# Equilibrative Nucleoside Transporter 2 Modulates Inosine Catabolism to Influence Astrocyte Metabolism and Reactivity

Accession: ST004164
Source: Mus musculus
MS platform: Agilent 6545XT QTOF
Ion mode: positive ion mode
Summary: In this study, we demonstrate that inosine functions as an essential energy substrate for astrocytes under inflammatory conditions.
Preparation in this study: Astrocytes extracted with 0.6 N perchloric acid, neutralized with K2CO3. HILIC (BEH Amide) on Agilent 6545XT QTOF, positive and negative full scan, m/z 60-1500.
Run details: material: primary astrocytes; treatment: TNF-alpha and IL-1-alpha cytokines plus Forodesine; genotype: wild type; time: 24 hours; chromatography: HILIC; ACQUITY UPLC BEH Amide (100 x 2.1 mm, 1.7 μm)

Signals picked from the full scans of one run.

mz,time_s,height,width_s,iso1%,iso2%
129.102,511,4.2e2,6,-,-
827.102,511,3.4e2,4,-,-
124.076,511,4.1e2,6,-,-
250.987,511,4.0e2,10,-,-
108.080,511,2.9e2,7,-,-
111.080,512,5.1e2,4,-,-
708.945,512,3.1e2,7,-,-
447.343,514,2.8e2,8,-,-
122.096,514,4.9e2,49,-,-
98.060,514,2.5e2,4,-,-
902.200,515,4.6e2,5,-,-
195.122,515,4.0e2,44,-,-
320.873,515,2.7e2,10,-,-
113.108,516,4.5e2,24,-,-
124.077,516,4.4e2,18,-,-
202.105,516,3.5e2,3,-,-
130.142,516,2.6e2,8,-,-
111.080,517,5.2e2,4,-,-
138.951,517,3.7e2,16,-,-
112.076,518,4.3e2,13,-,-
195.137,518,3.0e2,7,-,-
165.054,518,2.9e2,8,-,-
127.075,519,4.2e2,44,-,-
111.044,519,3.7e2,3,-,-
223.045,520,3.3e2,11,-,-
183.102,520,2.7e2,5,-,-
94.065,520,2.4e2,8,-,-
86.060,520,1.2e3,48,-,-
125.096,520,2.9e2,3,-,-
121.040,520,2.8e2,6,-,-
511.199,521,5.0e2,17,-,-
992.222,521,3.0e2,5,-,-
84.045,522,4.0e2,35,-,-
115.076,522,3.6e2,20,-,-
707.262,523,7.2e2,14,-,-
101.060,523,3.7e2,31,-,-
263.145,523,9.5e2,19,-,-
116.071,524,4.3e2,41,-,-
344.145,524,7.9e2,12,-,-
686.283,524,7.1e2,16,-,-
98.060,524,3.2e2,4,-,-
726.792,524,2.8e2,3,-,-
427.376,524,2.8e2,5,-,-
174.160,525,1.2e3,13,-,-
400.648,525,5.5e2,15,-,-
155.070,525,3.6e2,6,-,-
991.919,525,3.5e2,10,-,-
107.086,525,3.5e2,4,-,-
105.103,525,3.2e2,7,-,-
158.080,525,3.2e2,6,-,-
114.092,525,3.1e2,12,-,-
70.065,525,3.0e2,3,-,-
729.241,525,2.9e2,4,-,-
74.060,526,2.7e2,4,-,-
425.361,526,3.0e2,18,-,-
128.070,527,4.8e2,128,-,-
112.076,527,3.8e2,7,-,-
183.102,527,3.7e2,6,-,-
153.091,528,4.8e2,46,-,-
55.054,529,4.1e2,11,-,-
251.982,529,2.7e2,5,-,-
119.087,529,3.2e2,3,-,-
123.055,529,2.8e2,12,-,-
195.137,530,3.3e2,10,-,-
148.097,530,2.8e2,3,-,-
375.098,531,3.0e2,4,-,-
98.060,532,2.8e2,3,-,-
275.208,533,8.8e2,8,-,-
112.076,533,3.5e2,20,-,-
95.060,533,3.4e2,3,-,-
337.141,533,3.2e2,7,-,-
183.101,533,3.3e2,5,-,-
105.954,533,2.4e2,5,-,-
155.070,534,5.1e2,134,-,-
156.139,534,4.1e2,26,-,-
125.071,536,3.5e2,29,-,-
375.097,536,2.9e2,2,-,-
447.343,536,2.6e2,4,-,-
111.080,537,5.3e2,22,-,-
100.076,537,4.6e2,38,-,-
156.139,537,3.9e2,23,-,-
251.982,538,3.2e2,3,-,-
165.054,538,3.9e2,4,-,-
137.097,538,3.7e2,5,-,-
425.362,539,3.2e2,16,-,-
70.066,540,3.4e2,16,-,-
152.070,540,3.1e2,4,-,-
123.117,542,2.6e2,5,-,-
116.071,542,4.1e2,13,-,-
182.081,542,3.7e2,29,-,-
114.092,543,3.7e2,5,-,-
111.044,543,2.9e2,3,-,-
109.064,544,5.4e2,62,-,-
121.040,544,3.1e2,7,-,-
119.087,544,3.4e2,4,-,-
320.873,544,2.8e2,10,-,-
154.086,545,3.6e2,3,-,-
129.102,545,3.5e2,20,-,-
252.162,547,9.1e2,9,-,-
79.054,547,5.5e2,69,-,-
